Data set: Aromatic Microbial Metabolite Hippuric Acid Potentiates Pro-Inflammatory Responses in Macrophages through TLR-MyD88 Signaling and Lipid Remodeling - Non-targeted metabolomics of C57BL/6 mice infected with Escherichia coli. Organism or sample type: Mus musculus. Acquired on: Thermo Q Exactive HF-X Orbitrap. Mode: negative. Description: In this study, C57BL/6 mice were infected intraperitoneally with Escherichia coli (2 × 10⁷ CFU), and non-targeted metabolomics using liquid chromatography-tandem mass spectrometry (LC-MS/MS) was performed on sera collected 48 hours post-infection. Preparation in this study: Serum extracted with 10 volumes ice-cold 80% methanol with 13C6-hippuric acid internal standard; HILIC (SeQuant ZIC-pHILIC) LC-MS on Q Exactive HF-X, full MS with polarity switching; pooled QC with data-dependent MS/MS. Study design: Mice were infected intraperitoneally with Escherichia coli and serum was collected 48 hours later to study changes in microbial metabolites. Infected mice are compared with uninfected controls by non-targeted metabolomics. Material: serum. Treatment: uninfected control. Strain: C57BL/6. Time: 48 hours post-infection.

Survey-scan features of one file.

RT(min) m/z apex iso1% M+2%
6.19 271.9600 2.2e5 - -
6.21 230.9523 2.8e6 - -
6.21 76.9700 9.6e5 - -
6.21 73.0295 9.5e5 - -
6.21 80.9160 4.8e5 - -
6.21 292.0049 4.7e5 - -
6.21 169.8495 4.0e5 - -
6.21 182.8249 2.8e5 - -
6.22 131.0907 2.1e6 4 -
6.24 294.6883 6.0e5 - -
6.24 296.6863 5.5e5 - -
6.26 84.0091 1.8e6 - -
6.28 270.9460 2.8e6 - -
6.28 87.0451 1.6e6 - -
6.28 174.9566 3.2e5 - -
6.28 332.8595 3.0e5 - -
6.28 330.8616 2.7e5 21 -
6.28 200.1040 2.1e5 - -
6.30 267.0736 2.2e6 11 -
6.32 152.9957 2.4e6 - -
6.32 135.0312 3.1e5 - -
6.34 152.0294 3.0e6 - -
6.34 84.0091 1.6e6 4 -
6.34 147.0298 4.2e5 - -
6.36 108.0203 4.8e5 - -
6.38 112.9858 1.2e6 - -
6.38 171.1391 1.1e6 - -
6.39 129.0194 2.4e6 - -
6.39 173.0081 4.3e5 28 -
6.39 211.0613 2.1e5 36 -
6.41 152.0232 1.0e6 7 -
6.41 305.0294 2.9e5 - -
6.43 101.0608 1.7e6 - -
6.43 108.0203 5.8e5 - -
6.43 151.0297 5.4e5 - -
6.43 325.0417 4.1e5 15 -
6.43 214.0219 2.9e5 - -
6.45 303.0597 8.5e5 12 -
6.45 362.1143 5.2e5 - -
6.47 138.0196 3.4e6 - -
6.47 242.9874 2.9e6 - -
6.47 244.9854 2.7e6 7 -
6.47 75.0088 1.8e6 - -
6.47 87.0452 1.7e6 - -
6.47 148.0438 1.7e6 - -
6.47 96.9774 6.1e5 - -
6.47 327.1299 3.3e5 - -
6.47 223.0281 2.8e5 - -
6.47 123.9020 2.6e5 - -
6.49 152.9958 2.1e6 - -
6.49 101.0244 8.7e5 - -
6.51 113.0244 4.8e5 - -
6.52 98.9668 1.9e6 - -
6.52 165.0653 3.8e5 - -
6.52 335.1157 3.1e5 - -
6.54 143.1077 2.5e6 - -
6.54 121.0294 1.7e6 - -
6.54 76.9701 1.1e6 - -
6.54 136.0403 8.0e5 - -
6.54 345.0123 4.5e5 - -
6.54 154.0510 2.1e5 - -
6.56 91.0221 2.7e6 - -
6.56 157.1233 1.9e6 - -
6.56 115.0764 1.8e6 - -
6.58 75.0087 1.7e6 - -
6.60 129.0193 2.4e6 - -
6.60 128.0353 1.8e6 - -
6.60 187.0028 6.0e5 - -
6.60 174.9566 4.5e5 - -
6.60 279.0389 3.0e5 - -
6.62 303.0115 2.6e5 - -
6.64 84.0091 1.8e6 - -
6.64 657.3226 7.2e5 32 -
6.64 328.1571 5.9e5 32 -
6.66 134.8946 9.4e5 - -
6.67 197.8078 4.7e5 - -
6.67 216.0990 4.0e5 9 -
6.69 154.0575 2.1e6 - -
6.69 281.2487 1.4e6 21 -
6.69 76.9700 1.1e6 - -
6.69 279.2330 9.3e5 - -
6.69 179.0210 2.9e5 - -
6.71 208.9347 3.3e6 - -
6.71 308.0776 4.3e5 - -
6.73 174.9566 4.8e5 - -
6.73 300.0089 3.5e5 - -
6.75 80.9168 3.8e6 - -
6.77 252.8842 1.7e6 - -
6.77 330.8616 3.7e5 16 -
6.77 302.0069 3.2e5 - -
6.79 75.0087 1.4e6 - -
6.81 203.0827 3.1e6 - -
6.81 246.0573 3.1e6 - -
6.81 332.8595 4.4e5 - -
6.83 254.8822 1.8e6 - -
6.83 372.9709 6.6e5 - -
6.84 129.0193 2.8e6 - -
6.84 138.0197 2.8e6 - -
6.84 137.9866 4.2e5 - -
6.84 194.9058 3.0e5 - -
6.84 137.0355 2.4e5 - -
6.84 329.1033 2.4e5 - -
6.86 191.0198 4.1e6 - -
6.86 89.0244 3.7e6 - -
6.86 208.9859 3.2e6 7 -
6.86 101.0607 1.5e6 - -
6.86 87.0451 1.3e6 - -
6.86 300.0395 5.9e5 - -
6.86 189.0041 3.7e5 - -
6.88 196.0649 2.0e6 - -
6.88 197.8080 1.5e6 - -
6.88 195.8109 1.2e6 - -
6.88 162.8391 1.1e6 - -
6.88 160.8420 1.1e6 - -
6.88 199.8051 7.9e5 - -
6.88 154.0370 7.1e5 - -
6.88 217.1082 4.0e5 - -
6.88 164.8361 3.3e5 - -
6.90 91.0221 2.2e6 - -
6.90 143.1077 2.2e6 - -
6.90 242.0784 2.0e6 8 -
6.90 102.0560 1.3e6 - -
6.90 213.0174 5.1e5 - -
6.90 233.0780 2.2e5 - -
6.92 135.0299 2.4e6 - -
6.92 278.0550 1.5e6 11 31
6.92 105.0192 8.1e5 - -
6.92 230.1035 7.0e5 - -
6.92 326.9611 3.3e5 - -
6.94 173.0567 3.4e6 5 -
6.94 177.0404 4.8e5 - -
6.94 155.0462 3.0e5 - -
6.94 364.0840 2.6e5 - -
6.94 445.6997 2.2e5 61 -
6.96 78.9188 1.5e6 - -
6.96 324.9865 2.9e5 - -
6.98 197.0819 1.1e6 10 -
6.98 171.0411 2.9e5 - -
6.98 78.9590 2.1e5 - -
6.99 135.0298 2.9e6 - -
6.99 256.0595 2.4e6 9 35
6.99 116.0505 2.3e6 4 -
6.99 80.9168 1.7e6 - -
6.99 348.0871 1.2e6 14 -
6.99 294.9934 1.2e6 8 -
6.99 154.0370 6.6e5 - -
6.99 377.0480 5.8e5 - -
6.99 397.0654 4.3e5 - -
6.99 293.9972 2.9e5 - -
6.99 241.1083 2.7e5 - -
6.99 189.0769 2.4e5 - -
6.99 425.0136 2.3e5 - -
7.01 208.9858 2.9e6 - -
7.01 196.0649 2.5e6 - -
7.01 153.0305 2.3e6 - -
7.01 130.9572 1.7e6 - -
7.01 261.0412 1.6e6 - -
7.01 179.0561 1.1e6 - -
7.01 174.9566 7.3e5 - -
7.01 495.1197 7.1e5 22 -
7.01 96.9770 5.6e5 - -
7.01 242.1035 5.0e5 - -
7.01 263.0383 4.9e5 - -
7.01 204.0801 4.2e5 - -
7.01 201.0536 3.5e5 - -
7.01 429.1544 3.2e5 - -
7.01 322.9884 3.1e5 - -
7.01 279.0390 3.1e5 - -
7.01 347.0360 2.5e5 - -
7.01 269.0588 2.2e5 - -
7.03 188.0929 8.7e5 12 -
7.03 142.0661 6.3e5 - -
7.03 407.1727 4.3e5 29 -
7.03 154.9473 2.4e5 - -
7.05 293.1145 3.6e6 15 -
7.05 298.0932 1.8e6 13 -
7.05 84.0091 1.7e6 - -
7.05 414.1707 9.5e5 17 -
7.05 203.0771 4.7e5 - -
7.05 175.0724 3.4e5 - -
7.05 244.1190 3.1e5 - -
7.07 91.0221 2.2e6 - -
7.07 187.0976 1.2e6 9 9
7.07 181.0367 5.9e5 - -
7.07 98.9738 5.0e5 - -
7.07 472.1294 3.8e5 28 45
7.07 167.0227 3.0e5 - -
7.07 281.1144 3.0e5 - -
7.09 146.0822 1.3e6 - -
7.09 212.9285 3.7e5 - -
7.09 268.9014 2.5e5 - -
7.09 143.0461 2.1e5 - -
7.11 269.0547 1.0e6 8 37
7.11 180.0336 2.9e5 - -
7.14 283.0299 2.8e5 - -
7.16 197.8080 4.0e6 - -
7.16 149.0455 2.7e6 5 -
7.16 92.9280 2.3e6 - -
7.16 248.0543 2.3e6 - -
7.16 128.0353 2.0e6 - -
7.16 94.9251 1.5e6 - -
7.16 170.9969 1.1e6 - -
7.16 279.0389 1.0e6 - -
7.16 178.0543 5.6e5 - -
7.18 84.0091 1.6e6 - -
7.18 119.0349 1.1e6 - -
7.18 132.9542 8.3e5 - -
7.18 145.0618 2.4e5 - -
7.20 286.9120 2.4e6 - -
7.20 288.9090 9.9e5 - -
7.20 174.9566 7.6e5 - -
7.20 211.9312 5.9e5 - -
7.20 236.0599 4.9e5 - -
7.20 474.2103 4.3e5 46 -
7.20 333.0124 3.9e5 - -
7.20 287.9116 3.8e5 - -
7.20 255.0876 2.5e5 - -
7.20 128.0716 2.5e5 - -
7.22 93.0346 3.1e6 - -
7.22 196.0649 2.7e6 6 -
7.22 130.9572 2.2e6 - -
7.22 187.0379 1.9e6 6 33
7.22 209.9342 1.7e6 - -
7.22 315.0724 1.5e6 11 -
7.22 232.9247 1.5e6 - -
7.22 210.9829 1.1e6 - -
7.22 96.9680 1.0e6 - -
7.22 255.0350 9.6e5 - -
7.22 314.9055 9.5e5 - -
7.22 76.9700 8.8e5 - -
7.22 172.9579 7.3e5 - -
7.22 233.9243 2.2e5 - -
7.24 208.9859 3.5e6 - -
7.24 129.0193 2.6e6 - -
7.24 169.0199 4.3e5 - -
7.24 287.1250 4.1e5 - -
7.24 273.1013 3.8e5 - -
7.24 217.1082 3.0e5 - -
7.24 96.9221 2.6e5 - -
7.24 254.0386 2.5e5 - -
7.24 136.8630 2.2e5 - -
7.26 197.8079 3.7e6 - -
7.26 172.9913 3.6e6 - -
7.26 195.8109 3.0e6 - -
7.26 212.0023 2.6e6 - -
7.26 164.8361 1.4e6 - -
7.26 169.0982 9.8e5 - -
7.26 279.0390 8.1e5 - -
7.26 267.1087 6.9e5 11 17
7.26 185.0222 6.0e5 - -
7.26 139.0070 4.7e5 - -
7.26 124.9913 4.2e5 - -
7.26 201.8020 4.0e5 - -
7.26 178.0509 3.3e5 - -
7.26 192.0666 2.4e5 - -
7.27 88.0404 3.7e6 - -
7.27 212.0234 1.8e6 - -
7.27 239.0037 1.3e6 - -
7.27 98.9737 5.6e5 - -
7.27 247.0606 4.2e5 - -
7.27 334.9917 3.2e5 - -
7.27 228.0095 3.0e5 - -
7.27 303.0853 3.0e5 - -
7.27 238.0073 2.9e5 - -
7.27 189.0404 2.3e5 - -
7.29 122.0854 1.6e6 - -
7.29 316.9809 6.1e5 - -
7.29 152.0483 5.3e5 - -
7.29 271.0937 3.0e5 - -
7.29 210.9388 2.1e5 - -
7.31 289.0697 1.5e6 12 36
7.31 96.9621 3.2e5 - -
7.31 650.1402 2.8e5 - -
7.31 245.0003 2.4e5 - -
7.33 452.1194 5.1e5 18 32
7.35 134.8946 3.9e6 - -
7.35 181.0289 1.4e6 - -
7.35 72.9431 1.4e6 - -
7.35 132.0302 8.2e5 - -
7.35 226.0125 7.2e5 - -
7.35 165.0418 3.4e5 - -
7.35 220.0827 2.8e5 - -
7.35 114.0196 2.5e5 - -
7.37 173.0091 2.3e6 6 -
7.37 167.0132 4.8e5 - -
7.37 251.0774 2.6e5 - -
7.37 234.9311 2.3e5 - -
7.39 160.8420 3.0e6 - -
7.39 306.0130 2.7e5 - -
7.39 163.0248 2.3e5 - -
7.39 98.9690 2.2e5 - -
7.41 70.9460 2.1e6 - -
7.41 311.9121 5.9e5 - -
7.41 150.0326 5.5e5 - -
7.41 276.9316 4.5e5 - -
7.42 330.9190 2.3e6 - -
7.42 258.9211 1.6e6 - -
7.42 332.9160 9.2e5 - -
7.42 198.9543 9.0e5 - -
7.42 229.0484 8.7e5 - -
7.42 98.9736 7.2e5 - -
7.42 313.9085 5.2e5 10 -
7.42 257.9248 4.4e5 - -
7.42 98.9649 3.7e5 - -
7.42 380.9054 2.8e5 - -
7.44 195.8109 3.5e6 - -
7.44 162.8391 2.9e6 - -
7.44 199.8050 2.1e6 - -
7.44 120.0698 9.6e5 - -
7.44 231.0455 2.8e5 - -
7.44 360.0495 2.8e5 - -
7.44 259.9207 2.4e5 - -
7.46 324.0726 3.8e6 12 -
7.46 287.0522 2.0e6 9 -
7.46 111.0199 9.9e5 - -
7.46 96.9774 3.4e5 - -
7.46 144.0301 3.1e5 - -
7.46 440.8723 2.5e5 - -
7.48 165.0404 2.2e6 6 -
7.48 152.9958 5.5e5 - -
7.48 166.8346 3.4e5 - -
7.50 70.9460 2.6e6 - -
7.50 72.9431 2.3e6 - -
7.50 312.9085 2.2e6 - -
7.50 252.9417 5.1e5 - -
7.50 74.9401 4.4e5 - -
7.50 319.0451 2.5e5 - -
7.50 138.0228 2.3e5 - -
7.50 335.9022 2.3e5 - -
7.52 92.9280 3.2e6 - -
7.52 196.0649 2.5e6 - -
7.52 94.9251 2.4e6 - -
7.52 162.8423 1.3e6 - -
7.52 174.9566 1.1e6 - -
7.52 336.8985 7.4e5 23 -
7.52 331.9190 5.6e5 - -
7.52 329.9227 5.2e5 - -
7.52 166.8352 4.2e5 - -
7.52 304.0159 4.0e5 - -
7.52 100.9710 3.1e5 - -
7.52 216.0878 3.0e5 - -
7.52 168.8320 2.8e5 - -
7.52 254.9387 2.7e5 - -
7.52 108.9018 2.5e5 - -
7.52 346.1620 2.5e5 - -
7.52 136.8631 2.1e5 - -
7.54 151.0261 2.6e6 - -
7.54 239.0037 1.8e6 - -
7.54 132.8678 9.8e5 - -
7.54 199.0378 6.9e5 - -
7.54 153.8686 4.9e5 - -
7.54 158.8466 4.5e5 - -
7.54 277.0864 4.5e5 - -
7.54 238.0073 3.7e5 - -
7.54 184.0710 3.5e5 - -
7.54 161.0567 2.2e5 - -
7.54 341.1467 2.2e5 - -
7.56 179.0561 2.3e6 8 -
7.56 130.9572 2.2e6 - -
7.56 87.0087 1.3e6 - -
7.56 76.9700 8.8e5 - -
7.56 316.9809 7.6e5 - -
7.56 334.9916 5.9e5 - -
7.56 135.8947 4.0e5 - -
7.56 283.0299 3.9e5 - -
7.56 207.0511 3.4e5 - -
7.56 213.0536 2.8e5 - -
7.56 328.0675 2.4e5 - -
7.56 230.1034 2.3e5 - -
7.56 315.9846 2.3e5 - -
7.57 129.0193 3.4e6 5 -
7.57 149.0454 2.9e6 4 -
7.57 147.0299 1.9e6 - -
7.57 142.9985 1.3e6 6 -
7.57 136.8916 1.2e6 - -
7.57 226.0125 1.0e6 7 -
7.57 111.0087 9.3e5 - -
7.57 112.9879 5.9e5 - -
7.59 84.0091 2.0e6 - -
7.59 211.0014 8.8e5 - -
7.59 145.0142 7.2e5 - -
7.59 303.0584 5.9e5 - -
7.59 323.0792 5.3e5 - -
7.61 89.0244 3.3e6 - -
7.61 138.0196 2.7e6 - -
7.61 359.0484 1.1e6 - -
7.61 201.8021 7.2e5 - -
7.61 194.9059 5.8e5 - -
7.61 257.8193 5.6e5 - -
7.61 255.8222 4.9e5 - -
7.61 272.9440 4.3e5 - -
7.61 270.9461 3.3e5 - -
7.61 202.9978 3.2e5 - -
7.61 193.8155 3.0e5 - -
7.61 140.0717 2.1e5 - -
7.63 93.0346 3.7e6 - -
7.63 91.0221 2.4e6 - -
7.63 134.8947 2.3e6 - -
7.63 222.0985 1.3e6 - -
7.63 101.0244 8.4e5 - -
